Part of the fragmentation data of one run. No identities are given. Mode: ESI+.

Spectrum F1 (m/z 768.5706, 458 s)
++++ 50-100%: 184.084 341.309 627.534
+++ 20-50%: 625.520 628.540
++ 5-20%: 91.070 95.099 105.085 125.014 185.087 265.262 310.319 330.284 339.291 342.313 361.288 395.320 623.510 624.505 626.524 629.541
+ 0-5%: 104.121 117.083 119.099 282.283 331.290 354.288 386.274

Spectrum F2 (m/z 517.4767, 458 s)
++++ 50-100%: 444.384 517.473
+++ 20-50%: 123.131 445.389 446.401
++ 5-20%: 196.143 378.343 380.354 442.368 515.458
+ 0-5%: 95.097 124.135 165.098 168.110 197.137 361.314 376.325 379.329 381.370 416.387 426.383 443.373 447.396 500.442

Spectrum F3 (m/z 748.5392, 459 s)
++++ 50-100%: 184.083 385.278
+++ 20-50%: 266.292 604.541
++ 5-20%: 95.098 105.085 125.016 131.098 185.084 267.295 279.278 354.286 364.267 386.282 387.298 438.295 603.545 605.551
+ 0-5%: 91.069 117.087 121.110 133.110 157.117 161.145 186.086 263.244 284.308 306.285

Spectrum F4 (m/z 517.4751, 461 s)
++++ 50-100%: 444.385 517.476
+++ 20-50%: 123.131 445.387 446.400
++ 5-20%: 378.343 380.358 442.366 447.404 515.468
+ 0-5%: 95.100 121.114 124.137 154.119 168.112 196.151 238.188 381.372 416.387 473.889

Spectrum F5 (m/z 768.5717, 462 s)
++++ 50-100%: 184.084
+++ 20-50%: 341.310 625.515 627.536 628.536
++ 5-20%: 91.067 95.098 105.086 125.010 131.097 133.111 185.087 330.287 339.292 342.312 343.312 361.278 624.505 626.512 629.540
+ 0-5%: 117.081 119.097 123.127 265.261 267.277 340.295 395.319 623.500

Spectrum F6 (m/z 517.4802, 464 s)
++++ 50-100%: 123.131 444.385 446.399 517.473
+++ 20-50%: 378.341 445.390
++ 5-20%: 124.135 379.341 380.357 442.371 447.405 515.457
+ 0-5%: 95.102 150.102 182.132 196.140 210.163 236.178 252.200 376.325 416.389 443.370 502.455

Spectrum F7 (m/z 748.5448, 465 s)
++++ 50-100%: 184.084 385.277
++ 5-20%: 109.116 119.097 125.011 185.090 266.293 279.270 284.302 361.285 364.265 365.263 386.281 603.542 604.540 605.538
+ 0-5%: 95.100 105.084 117.085 121.112 131.095 267.296 285.308 305.278 306.283 307.283 354.275 387.291

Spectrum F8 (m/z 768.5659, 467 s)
++++ 50-100%: 184.083
+++ 20-50%: 341.310 625.515 627.536 628.539
++ 5-20%: 95.101 105.085 125.011 185.088 267.273 330.281 339.295 342.319 356.299 623.500 624.505 626.523 629.546
+ 0-5%: 109.114 117.086 119.101 269.234 310.315 313.273 331.288 361.278 526.319 630.542

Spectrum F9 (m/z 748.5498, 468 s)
++++ 50-100%: 184.083 385.277
++ 5-20%: 121.115 125.014 185.081 263.241 266.294 267.295 279.274 280.278 364.269 386.285 604.543 605.538
+ 0-5%: 91.065 93.088 105.083 119.099 133.114 143.101 173.138 285.299 317.266 355.283 361.287 389.313 603.542 609.504

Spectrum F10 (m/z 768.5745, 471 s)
++++ 50-100%: 184.083
+++ 20-50%: 341.312 625.516 627.534
++ 5-20%: 119.102 125.013 310.316 330.284 339.293 342.317 395.313 624.508 626.520 628.538 629.550
+ 0-5%: 91.071 93.085 95.102 105.081 107.103 109.113 313.282 356.295 623.503

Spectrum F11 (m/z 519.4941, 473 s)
++++ 50-100%: 446.403 519.491
+++ 20-50%: 123.130 444.386 447.402 517.475
++ 5-20%: 196.142 378.341 380.357 381.359 445.390
+ 0-5%: 110.072 121.121 124.136 165.107 168.117 182.129 224.176 379.344 448.406

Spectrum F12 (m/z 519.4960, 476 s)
++++ 50-100%: 446.403 519.492
+++ 20-50%: 123.130 444.386 447.407 517.472
++ 5-20%: 238.188 378.339 380.355 382.367 445.384 448.410
+ 0-5%: 124.130 182.125 210.172 292.237 379.333 381.345 388.324

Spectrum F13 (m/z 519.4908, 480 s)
++++ 50-100%: 446.402 519.489
+++ 20-50%: 123.130 444.380 517.482
++ 5-20%: 378.348 380.354 445.385 447.403

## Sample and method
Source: Mus musculus
Mass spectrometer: micrOTOF-Q II
Preparation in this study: Heart tissue extracted into aqueous and organic phases; analysed by LC-MS on a micrOTOF-Q II.
Sample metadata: treatment: infected with Trypanosoma cruzi; material: heart tissue; extract: organic; strain: C3H/HeJ
Project: Determinants of Chagas disease progression
